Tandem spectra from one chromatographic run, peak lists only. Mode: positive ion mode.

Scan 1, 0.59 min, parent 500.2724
#mass/charge,int
129.1019,12
187.1077,8
188.0708,7
229.1539,8
230.1121,9
240.1350,14
243.1321,12
268.1408,12
273.1532,7
313.1875,6
369.1722,13
399.2317,13
498.3029,100
500.2721,36

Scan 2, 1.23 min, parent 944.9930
#mass/charge,int
173.0903,39
312.1945,34
466.1960,33
623.2477,31
653.0323,37
712.3146,27
722.1605,32
739.9697,43
743.0151,30
754.7809,26
757.2894,26
826.9930,33
941.4532,30
944.9946,100

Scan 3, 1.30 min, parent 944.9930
#mass/charge,int
255.1308,69
341.1973,77
384.1642,100
425.8807,68
566.2682,74
581.1428,76
630.8013,75
653.0109,66
682.9280,63
701.0100,97
716.8447,67
758.2601,74
768.7421,74
782.8524,60

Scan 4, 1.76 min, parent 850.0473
#mass/charge,int
147.1096,3
228.0931,3
296.8372,3
426.0604,3
468.1244,3
556.6940,4
582.2448,2
633.0000,3
704.9039,3
749.2999,3
808.0012,100
809.0070,17
809.9976,3
850.0499,11

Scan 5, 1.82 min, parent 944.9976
#mass/charge,int
313.1138,19
604.7633,18
618.1374,29
674.1324,32
677.5974,17
723.1749,24
729.8544,17
739.0319,18
746.0718,23
808.2184,18
942.3506,17
944.9909,100

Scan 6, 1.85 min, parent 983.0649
#mass/charge,int
410.2021,5
594.8107,6
616.3767,6
813.2855,5
829.3879,5
844.0048,5
860.9856,5
915.8958,8
922.0106,100
922.1017,8
922.4949,6
923.0258,16
943.9753,11
972.9496,5

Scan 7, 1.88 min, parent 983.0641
#mass/charge,int
218.0809,6
373.0782,6
406.1210,7
595.5551,10
628.3511,7
655.8875,7
677.2598,8
677.8857,6
774.9274,8
791.2030,6
812.5488,6
922.0098,100
923.0118,36
924.0054,9

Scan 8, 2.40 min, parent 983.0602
#mass/charge,int
158.9636,8
227.0568,6
261.1471,6
416.0433,6
440.9988,6
445.2154,7
479.2096,8
571.1660,6
635.8701,6
661.5060,6
772.2691,6
857.0152,6
922.0092,100
923.0177,26

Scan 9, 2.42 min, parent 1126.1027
#mass/charge,int
146.0619,7
188.0713,66
189.0750,6
205.0963,100
206.1026,5
592.3225,6
813.6672,7
854.7513,5
878.9905,6
898.4255,6
922.0096,60
923.0534,12
943.9886,5
976.8209,5

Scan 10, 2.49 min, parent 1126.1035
#mass/charge,int
141.0663,9
188.0710,81
203.0529,11
204.9819,7
205.0967,100
206.0989,33
207.0990,7
532.3176,10
623.1488,6
767.6542,7
836.5959,9
879.5267,7
922.0195,45
923.0105,14

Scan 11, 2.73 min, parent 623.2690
#mass/charge,int
129.1057,25
136.0756,24
182.0789,18
226.1195,14
228.0970,18
240.1323,15
272.1196,17
337.1526,23
338.1524,14
355.1636,26
398.2051,17
424.1830,21
442.1922,26
623.2632,100

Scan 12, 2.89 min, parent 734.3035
#mass/charge,int
129.1026,33
187.1151,11
226.1169,20
243.1350,14
244.1302,30
337.1542,12
355.1590,23
356.1648,17
362.1361,38
373.1732,16
490.2248,14
731.4203,12
732.3788,11
734.3005,100

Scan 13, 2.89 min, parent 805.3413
#mass/charge,int
129.1006,18
226.1192,17
235.1164,8
253.1303,14
373.1725,17
389.1231,8
415.2702,9
433.1693,22
555.1986,8
559.3016,9
573.2181,9
668.2957,9
803.3742,17
805.3403,100

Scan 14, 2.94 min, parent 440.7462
#mass/charge,int
110.0719,39
129.1024,26
136.0745,17
141.1032,19
167.0892,20
182.0794,18
195.0874,20
213.0861,28
214.1180,21
215.1388,100
229.1535,77
244.1664,18
308.1697,31
436.2723,21

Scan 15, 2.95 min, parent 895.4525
#mass/charge,int
201.1221,7
215.1374,7
229.1231,7
244.1308,16
281.1537,7
536.2417,6
538.2039,7
665.3595,11
677.3357,11
693.3542,41
694.3686,9
716.4034,7
893.4401,9
895.4476,100

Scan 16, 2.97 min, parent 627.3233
#mass/charge,int
215.1386,22
229.1653,12
300.1324,13
313.1934,14
369.1421,13
381.1810,12
400.2535,13
442.1900,12
460.2229,12
561.2853,19
624.2874,14
625.2745,16
625.3314,18
627.3214,100

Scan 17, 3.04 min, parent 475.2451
#mass/charge,int
84.0795,54
86.0969,82
102.0534,59
110.0698,35
120.0823,64
129.1010,100
132.1011,63
136.0737,45
155.0829,35
199.0711,36
201.1232,83
215.1363,50
217.0787,47
243.1361,39

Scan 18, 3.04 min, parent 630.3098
#mass/charge,int
129.1040,45
203.1011,51
215.1407,44
229.1542,100
259.0926,32
301.1041,31
357.1724,29
384.1489,40
430.1516,37
486.2547,31
497.2311,74
515.2524,35
627.3528,37
628.3395,67

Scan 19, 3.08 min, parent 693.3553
#mass/charge,int
136.0744,22
169.0956,22
185.1286,20
201.1217,37
219.1319,18
256.1272,25
278.1488,21
321.1562,22
355.1953,28
373.2084,100
374.2083,16
435.1887,71
436.1914,31
690.3555,18

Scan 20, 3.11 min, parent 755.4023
#mass/charge,int
214.1183,18
230.1127,100
327.2007,23
343.1960,56
398.2394,27
413.2143,39
438.2329,26
481.2770,16
498.3037,53
509.2697,21
515.2405,33
526.2939,83
527.2957,18
755.4047,77

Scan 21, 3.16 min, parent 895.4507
#mass/charge,int
203.1015,9
226.1150,4
369.1756,4
391.1994,5
413.2387,6
483.2112,4
665.3599,5
676.3284,10
677.3237,5
693.3538,26
694.3542,12
790.4152,4
892.4379,3
895.4521,100

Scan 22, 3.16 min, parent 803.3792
#mass/charge,int
415.2527,56
416.2615,22
442.2272,22
555.2018,34
559.3094,35
573.2113,27
658.3019,27
668.2874,90
669.2841,42
686.2933,61
785.3718,27
801.4164,27
801.4722,23
803.3807,100

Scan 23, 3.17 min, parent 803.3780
#mass/charge,int
371.1234,27
415.2565,81
416.2567,27
472.2812,39
555.2012,35
559.3058,30
573.2093,31
658.2993,34
668.2870,100
669.2855,43
686.2962,55
687.2956,42
801.4349,32
803.3837,75

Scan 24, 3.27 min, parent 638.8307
#mass/charge,int
129.1033,33
215.1371,100
263.1389,27
362.2106,37
382.2061,47
400.2145,31
414.2343,62
436.2524,42
464.2472,30
481.2752,36
636.2953,28
636.3486,34
637.3062,33
638.8276,56

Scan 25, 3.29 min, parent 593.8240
#mass/charge,int
136.0735,28
187.1081,24
229.1181,100
229.1507,24
247.1330,36
263.1377,40
392.2142,26
535.2834,36
591.3106,42
591.3543,33
591.8148,28
592.2835,26
592.3088,27
593.8235,44

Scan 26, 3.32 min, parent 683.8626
#mass/charge,int
215.1400,8
229.1544,21
440.2097,10
467.2587,10
470.2960,38
471.3004,9
483.2166,8
566.3273,9
674.3729,12
676.3405,7
681.3490,10
681.4008,9
682.3090,10
683.8621,100

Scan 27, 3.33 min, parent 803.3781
#mass/charge,int
311.1336,24
371.1194,24
415.2533,82
424.2179,31
472.2755,36
555.2048,40
559.3077,28
573.2136,25
650.2770,28
668.2883,93
669.2877,32
686.2961,58
687.3006,23
803.3763,100

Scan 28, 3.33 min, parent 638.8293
#mass/charge,int
215.1403,54
229.1533,63
243.1358,52
342.1971,53
382.2058,100
400.2162,77
414.2370,86
464.2522,40
481.2748,80
517.7662,45
630.3176,42
636.3621,84
637.3106,51
638.8303,63

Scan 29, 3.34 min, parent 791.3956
#mass/charge,int
173.0916,5
185.0931,8
230.1114,5
251.1022,7
286.1433,9
286.1737,22
357.2100,7
358.2170,8
417.1808,6
435.1890,100
436.1923,23
437.1876,8
506.2297,17
791.3943,22

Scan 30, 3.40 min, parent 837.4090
#mass/charge,int
187.1441,13
215.1381,14
229.1526,11
301.1136,18
323.1711,10
386.2045,13
441.1727,12
515.2418,25
623.2769,11
629.3268,19
655.3051,13
794.4068,24
820.3832,25
837.4087,100

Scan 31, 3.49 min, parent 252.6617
#mass/charge,int
84.0815,64
103.0541,23
120.0797,100
128.0463,6
129.1008,43
130.1026,7
141.1014,8
152.0835,6
152.1393,10
179.1525,12
197.1654,18
200.1116,6
208.1348,7
224.1764,7

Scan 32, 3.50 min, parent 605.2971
#mass/charge,int
86.0952,38
120.0802,33
129.1012,40
136.0742,44
201.1225,100
215.1367,74
217.0814,34
229.1164,65
229.1519,53
240.1318,33
242.1469,44
243.0814,35
263.1389,44
343.1575,43

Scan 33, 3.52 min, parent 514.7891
#mass/charge,int
86.0965,29
102.0553,12
186.1226,18
201.1206,9
214.1172,12
215.1385,100
216.1415,12
243.1328,53
244.0927,10
300.1553,9
357.1745,26
456.2445,15
460.2503,26
514.7922,11

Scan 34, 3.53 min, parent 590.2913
#mass/charge,int
136.0749,69
182.0817,91
193.0985,35
215.1360,38
229.1532,91
239.1015,100
243.1333,42
263.1369,50
340.1562,43
346.1231,41
357.1766,43
392.2172,44
439.2357,37
588.3106,35

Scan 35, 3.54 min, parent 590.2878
#mass/charge,int
136.0752,61
182.0801,62
193.0965,24
229.1520,20
239.1041,100
243.1338,17
293.1114,32
322.1487,18
340.1640,21
346.1245,17
350.1306,33
368.1438,14
421.2168,29
439.2289,64

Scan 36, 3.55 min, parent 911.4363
#mass/charge,int
229.1528,19
258.1443,37
343.2318,28
371.2282,50
422.1536,24
500.2618,17
534.2885,53
541.2125,36
663.3321,52
793.3793,19
893.4189,18
907.4700,24
908.4593,36
911.4342,100

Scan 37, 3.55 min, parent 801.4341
#mass/charge,int
215.1386,19
229.1175,9
229.1541,15
260.1601,16
263.1386,10
358.1672,10
369.2051,8
456.2083,9
500.3094,11
557.2546,21
670.3591,19
684.2999,9
799.4210,10
801.4307,100

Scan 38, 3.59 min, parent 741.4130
#mass/charge,int
201.1230,6
215.1398,7
229.1555,9
326.1709,7
398.1661,13
400.2194,10
511.2477,21
512.2620,8
582.3232,11
610.3169,21
628.3341,11
629.3325,6
737.3981,6
741.4137,100

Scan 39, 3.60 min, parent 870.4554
#mass/charge,int
213.0852,8
398.1633,28
399.1683,11
497.2338,21
511.2491,10
611.3033,8
622.2834,10
628.3282,96
629.3309,30
640.2906,30
721.3477,8
739.3613,24
740.3624,15
870.4530,100

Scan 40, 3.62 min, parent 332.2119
#mass/charge,int
86.0976,12
110.0716,20
120.0781,9
149.0588,8
162.1007,18
166.0592,17
181.1070,21
207.1247,19
209.1022,36
235.1182,100
236.1202,17
304.1749,7
306.1544,20
330.1908,11

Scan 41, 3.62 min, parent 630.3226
#mass/charge,int
120.0809,54
136.0751,100
215.1392,48
229.1169,63
229.1541,91
272.1736,76
277.1159,70
316.1319,58
385.2090,61
387.1550,55
413.2377,55
472.2468,57
500.2341,87
628.3640,55

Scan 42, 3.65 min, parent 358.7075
#mass/charge,int
86.0954,17
110.0705,11
120.0812,33
173.1276,100
185.1019,23
194.1261,11
195.1119,23
201.1185,10
212.1399,16
237.1378,29
254.1588,50
259.1534,22
263.1421,18
284.1258,12

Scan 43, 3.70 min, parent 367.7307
#mass/charge,int
86.0968,22
110.0710,34
120.0791,12
157.1323,30
162.1007,7
166.0588,13
173.1267,27
181.1075,15
207.1243,20
209.1010,22
235.1176,100
236.1200,18
304.1775,6
306.1531,21

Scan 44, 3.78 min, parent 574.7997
#mass/charge,int
120.0814,37
166.0866,48
201.1251,17
215.1391,29
229.1197,19
229.1542,26
279.1675,28
336.1366,17
406.2372,29
420.2375,23
502.7738,100
503.2726,63
503.7679,17
574.8014,22

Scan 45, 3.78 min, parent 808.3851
#mass/charge,int
120.0807,52
202.0810,18
215.1380,20
321.1538,16
331.1391,30
349.1481,100
350.1503,30
361.1736,29
448.2179,65
449.2276,20
460.2412,40
562.2576,25
677.2872,37
808.3790,82

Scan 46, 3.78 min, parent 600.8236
#mass/charge,int
136.0744,45
201.1220,35
215.1392,49
229.1193,51
229.1540,84
230.1150,38
333.6801,32
357.1745,37
358.1587,100
469.2779,32
472.2522,37
508.7684,36
535.2888,35
597.3942,47

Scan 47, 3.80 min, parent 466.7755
#mass/charge,int
120.0816,18
129.1025,10
136.0761,13
169.0976,19
175.0902,14
201.1226,100
203.0838,11
229.1171,27
235.1067,11
260.1965,13
265.1533,10
282.1821,12
428.2850,48
429.2891,11

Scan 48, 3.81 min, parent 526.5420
#mass/charge,int
120.0799,76
136.0744,57
143.0792,41
161.0936,75
172.0736,34
189.0862,37
201.1242,54
215.1384,100
229.1196,36
229.1563,74
240.1294,39
263.1417,36
273.1340,39
277.1166,49

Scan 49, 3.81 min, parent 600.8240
#mass/charge,int
116.0714,47
215.1406,65
229.1553,55
297.1899,62
325.1827,52
333.6819,77
358.1600,64
382.2100,91
382.7088,55
420.2251,51
438.2402,40
444.2598,42
472.2493,100
535.2881,47

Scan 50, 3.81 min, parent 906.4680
#mass/charge,int
263.1370,1
343.1583,2
471.2542,3
490.2253,2
619.2748,1
677.4009,4
703.3610,2
793.3792,2
889.4492,1
902.5007,1
903.4849,2
904.4510,2
904.5095,1
906.4678,100

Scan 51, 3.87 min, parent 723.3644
#mass/charge,int
159.0917,40
185.1632,66
213.1589,100
215.1390,41
229.1542,96
316.1109,83
429.1962,43
471.1953,50
542.2385,80
558.2394,50
720.3929,38
721.3705,53
721.4056,40
723.3683,74

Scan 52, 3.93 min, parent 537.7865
#mass/charge,int
86.0975,7
120.0811,7
147.1147,6
173.1276,11
183.1116,7
201.1230,100
202.1259,16
229.1187,30
263.1393,21
274.1042,13
330.1655,9
331.2389,8
423.7325,7
528.7827,12

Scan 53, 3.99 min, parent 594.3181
#mass/charge,int
86.0970,17
120.0791,28
129.1011,17
136.0766,14
147.1129,20
159.0895,19
215.1392,14
243.1358,22
263.1343,16
278.1505,15
298.1179,16
316.1465,13
591.3354,18
594.3193,100

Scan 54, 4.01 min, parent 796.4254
#mass/charge,int
215.1381,20
229.1544,11
263.1375,61
264.1406,13
323.1749,8
427.2489,8
473.2393,21
474.2431,13
585.3018,42
586.3026,13
793.4248,12
793.9369,8
794.4417,12
796.4252,100

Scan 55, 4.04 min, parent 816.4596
#mass/charge,int
215.1380,75
229.1550,32
300.1676,19
400.2543,20
428.2482,34
473.2418,22
483.2389,22
501.2409,27
515.2972,19
517.2919,19
596.3230,33
614.3249,21
727.4141,18
816.4618,100

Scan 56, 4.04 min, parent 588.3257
#mass/charge,int
199.1801,18
203.1024,10
227.1753,24
229.1166,15
229.1544,11
231.0972,67
245.1849,18
302.1505,10
344.1807,100
345.1833,20
358.2664,12
429.2652,16
457.2636,41
458.2749,10

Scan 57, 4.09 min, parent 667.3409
#mass/charge,int
159.0921,36
182.0797,28
201.1191,30
214.1197,36
215.1408,27
226.1134,31
229.1549,100
242.1480,25
329.1407,40
341.2126,39
344.1964,34
442.2298,30
535.7023,29
665.3522,53

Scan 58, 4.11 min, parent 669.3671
#mass/charge,int
201.1267,22
225.1265,20
229.1539,59
242.1462,27
243.1687,31
263.1390,100
299.1713,19
314.1661,30
314.2056,20
323.1711,55
504.2408,33
585.2966,29
667.3524,24
669.3613,44

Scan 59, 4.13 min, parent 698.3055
#mass/charge,int
129.1031,24
229.1542,27
243.1689,57
244.0928,34
263.1383,22
294.1764,24
342.1982,21
470.2623,54
474.1379,22
583.3433,38
690.3006,17
695.3781,20
696.3708,26
698.3030,100

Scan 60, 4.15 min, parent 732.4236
#mass/charge,int
120.0802,26
171.1115,13
185.0927,18
187.1458,12
201.1220,15
215.1379,22
231.1690,19
298.1770,18
318.1826,13
415.2523,100
416.2581,25
517.2747,21
562.3240,32
597.3367,15

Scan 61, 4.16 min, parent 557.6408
#mass/charge,int
120.0794,88
129.1003,67
132.1036,68
159.0909,62
201.1235,56
202.0877,45
215.1390,96
229.1544,100
230.0769,70
230.1576,60
233.1453,54
243.1317,59
301.1538,52
500.2344,47

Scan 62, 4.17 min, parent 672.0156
#mass/charge,int
86.0976,8
120.0804,8
229.1537,17
263.1388,100
264.1423,15
314.1686,9
323.1716,29
342.1972,8
411.1826,7
429.2037,7
443.2481,7
533.3079,13
585.3000,10
669.3128,8

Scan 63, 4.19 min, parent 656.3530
#mass/charge,int
120.0815,45
201.1245,33
215.1376,36
229.1528,41
230.0767,83
262.1176,36
344.1487,26
349.1518,78
377.1469,100
413.2321,26
490.2268,33
592.8546,28
654.3212,41
656.3564,31

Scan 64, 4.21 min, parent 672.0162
#mass/charge,int
120.0807,17
159.0903,14
166.0873,15
215.1407,14
229.1523,32
243.1309,13
263.1391,100
300.1607,13
323.1675,39
429.2052,14
448.7184,16
533.3040,17
542.2905,15
585.3026,13

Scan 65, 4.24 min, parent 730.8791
#mass/charge,int
187.1435,63
202.0808,23
215.1381,44
259.1032,31
263.1397,35
372.1865,32
415.2534,43
504.2817,21
571.3412,28
727.7283,30
728.0671,18
728.3956,34
729.3693,18
730.8777,100

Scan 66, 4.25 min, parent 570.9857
#mass/charge,int
120.0834,23
136.0749,14
215.1355,17
217.1279,19
229.1183,26
229.1518,32
245.1271,23
249.1617,20
258.1417,38
265.1544,15
342.2314,17
344.2328,15
362.2058,100
426.2014,21

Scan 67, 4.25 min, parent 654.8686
#mass/charge,int
120.0818,12
185.1612,14
215.1380,19
227.1045,11
227.1742,12
229.1544,14
263.1376,21
341.2220,11
342.2016,16
413.2297,12
548.7941,100
549.2928,64
549.7949,21
654.8666,20

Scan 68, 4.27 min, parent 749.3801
#mass/charge,int
136.0762,21
185.0914,11
229.1530,66
249.1275,8
263.1374,20
279.1717,8
348.1562,9
482.2985,13
638.8045,15
688.3646,8
745.4198,20
746.4268,20
747.4207,18
749.3818,100

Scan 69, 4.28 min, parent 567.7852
#mass/charge,int
146.1165,28
159.0910,100
160.0948,17
187.1068,30
215.1029,17
215.1423,17
223.1065,29
251.1040,24
335.1365,82
336.1405,26
352.1639,56
380.1484,35
398.1686,29
401.1789,20

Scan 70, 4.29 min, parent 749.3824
#mass/charge,int
120.0793,10
132.1018,12
136.0747,11
185.0923,13
229.1533,45
263.1403,14
348.1541,16
486.2572,26
617.2927,9
687.6843,15
745.4210,52
746.4227,47
747.4254,31
749.3857,100

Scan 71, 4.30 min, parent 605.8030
#mass/charge,int
120.0798,100
159.0906,16
166.0853,17
215.1407,43
227.1727,17
229.1545,20
249.1259,39
286.1374,32
313.1565,34
374.1345,14
428.2909,31
459.2285,16
539.2499,16
591.3561,24

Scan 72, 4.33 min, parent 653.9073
#mass/charge,int
120.0817,29
166.0855,20
200.1380,42
228.1349,69
229.1172,39
309.1776,21
313.2209,24
341.2178,83
342.2009,100
343.2039,17
434.7676,17
440.2813,27
441.2740,24
549.2925,21

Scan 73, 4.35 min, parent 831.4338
#mass/charge,int
229.1538,16
230.1586,8
263.1412,8
475.2462,10
583.2913,11
585.3259,9
600.3162,13
791.4037,8
827.9579,11
828.4541,13
828.7956,7
829.4260,10
829.4631,16
831.4330,100

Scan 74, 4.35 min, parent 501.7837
#mass/charge,int
86.0955,32
159.0914,100
159.1107,76
160.0953,18
187.1066,23
203.1391,37
243.1310,18
272.1746,38
297.1559,19
315.1703,18
373.1850,65
410.2346,28
483.2338,22
486.2727,17

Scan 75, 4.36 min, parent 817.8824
#mass/charge,int
120.0789,38
187.1419,39
215.1365,30
557.3259,17
571.3181,21
806.8405,24
810.8798,21
813.3763,19
813.6175,27
815.3321,17
815.4197,25
815.5079,16
815.8166,17
817.8782,100

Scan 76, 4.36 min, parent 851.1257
#mass/charge,int
187.1433,18
215.1384,26
229.1543,22
413.2370,22
807.9966,100
809.0004,20
843.8880,14
847.4725,19
848.1375,19
848.4143,18
848.4779,31
849.1215,28
849.4633,50
851.1243,41

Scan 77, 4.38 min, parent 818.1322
#mass/charge,int
120.0817,31
121.0851,19
187.1432,62
233.1612,19
263.1414,19
557.3298,19
558.3203,18
572.2967,24
809.3583,18
815.4444,28
815.4950,35
816.3952,22
816.4739,59
818.1298,100

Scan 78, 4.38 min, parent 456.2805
#mass/charge,int
86.0973,9
110.0666,10
120.0799,17
173.1283,44
199.1788,11
201.1212,14
229.1532,100
242.1486,36
243.1538,11
257.1263,12
314.2024,11
370.2089,20
442.2620,10
443.2631,10

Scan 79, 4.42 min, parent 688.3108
#mass/charge,int
104.0527,18
159.0914,100
160.0938,9
240.0971,44
290.1316,23
295.1395,9
301.1535,43
318.1275,23
318.1813,28
343.1434,9
371.1364,34
529.2213,23
557.2169,29
558.2195,12

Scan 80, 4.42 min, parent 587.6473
#mass/charge,int
120.0801,46
197.0912,27
201.1205,31
214.1179,69
229.1163,30
229.1528,70
230.0753,31
263.1402,33
276.1337,58
313.1550,31
328.2185,27
329.1445,100
397.2031,46
517.3008,43

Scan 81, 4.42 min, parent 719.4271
#mass/charge,int
229.1537,28
246.0891,60
358.2162,33
359.1743,94
440.2874,25
458.2398,31
471.2969,27
472.2563,100
473.2570,27
571.3265,83
572.3301,42
717.4168,73
717.7451,31
719.4285,73

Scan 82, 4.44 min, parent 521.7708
#mass/charge,int
120.0803,100
197.1280,7
213.0838,14
217.1383,10
245.1336,16
249.1230,12
263.1373,35
267.1350,17
279.1712,7
297.1270,11
314.1482,7
417.2607,11
512.7651,22
513.2642,14

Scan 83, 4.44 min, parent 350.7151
#mass/charge,int
86.0963,13
101.0724,14
120.0796,9
131.1187,10
160.0448,19
183.1097,10
184.0983,7
201.1226,100
202.1256,20
225.1238,8
229.1174,33
242.1493,18
269.1837,9
342.2038,10

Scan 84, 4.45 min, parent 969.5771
#mass/charge,int
431.1913,12
440.2480,10
538.9708,14
542.2273,11
547.2814,38
548.2885,12
643.2559,9
743.4018,25
744.4113,9
756.3472,12
966.4957,100
967.5031,56
967.9240,9
969.5714,56

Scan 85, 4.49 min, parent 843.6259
#mass/charge,int
136.0793,14
215.1345,20
440.2160,17
539.2790,21
708.6956,15
760.4009,21
839.4614,62
839.9557,76
840.4557,61
840.9609,36
841.4041,20
841.4444,24
841.9058,21
843.6227,100

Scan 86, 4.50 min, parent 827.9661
#mass/charge,int
316.1493,29
429.2343,16
488.3029,13
500.2670,63
501.2706,20
712.8846,36
713.3843,14
762.4082,48
762.9141,40
763.4277,23
825.4420,14
826.3583,13
826.4460,14
827.9629,100

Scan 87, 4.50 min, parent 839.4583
#mass/charge,int
412.2273,7
440.2107,13
442.2090,7
539.2830,10
571.2980,8
590.3292,6
703.8378,6
725.8729,7
729.3826,7
784.0614,6
836.0283,7
837.0717,8
837.4133,11
839.4550,100

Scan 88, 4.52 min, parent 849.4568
#mass/charge,int
552.3558,11
574.2844,39
576.2833,9
698.3813,10
733.3904,10
808.0038,55
808.9992,10
815.4667,10
834.0862,10
846.4679,12
846.9658,9
847.4008,12
847.4672,14
849.4622,100

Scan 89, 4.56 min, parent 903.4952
#mass/charge,int
213.1603,7
229.1564,7
242.1482,13
267.1332,10
342.2037,11
441.2687,18
476.2672,8
477.2638,26
588.3364,26
626.3385,7
711.4145,8
739.4402,9
900.4705,8
903.4991,100

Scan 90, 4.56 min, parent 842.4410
#mass/charge,int
276.1363,11
279.1732,4
389.2165,7
390.2268,5
680.3355,6
703.3574,6
757.4227,7
759.9033,12
760.4000,10
834.4316,5
834.9117,6
840.3769,4
840.4476,9
842.4385,100

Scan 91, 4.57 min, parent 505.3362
#mass/charge,int
84.0467,16
86.0987,14
120.0795,100
146.0601,19
155.0782,15
173.1255,29
188.0694,25
201.1025,15
216.1399,16
233.1653,45
245.1846,17
249.1298,17
256.1518,17
261.1591,25

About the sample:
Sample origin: Homo sapiens
Instrument: maXis
Preparation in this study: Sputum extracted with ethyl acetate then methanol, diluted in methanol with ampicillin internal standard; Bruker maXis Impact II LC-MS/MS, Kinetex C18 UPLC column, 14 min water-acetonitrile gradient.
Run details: clinical group: cystic fibrosis; method: Bruker maXis Impact II, C18 reversed-phase LC-MS/MS; extract: ethyl acetate and methanol; material: sputum
Data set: Longitudinal CF Sputum Samples
Repository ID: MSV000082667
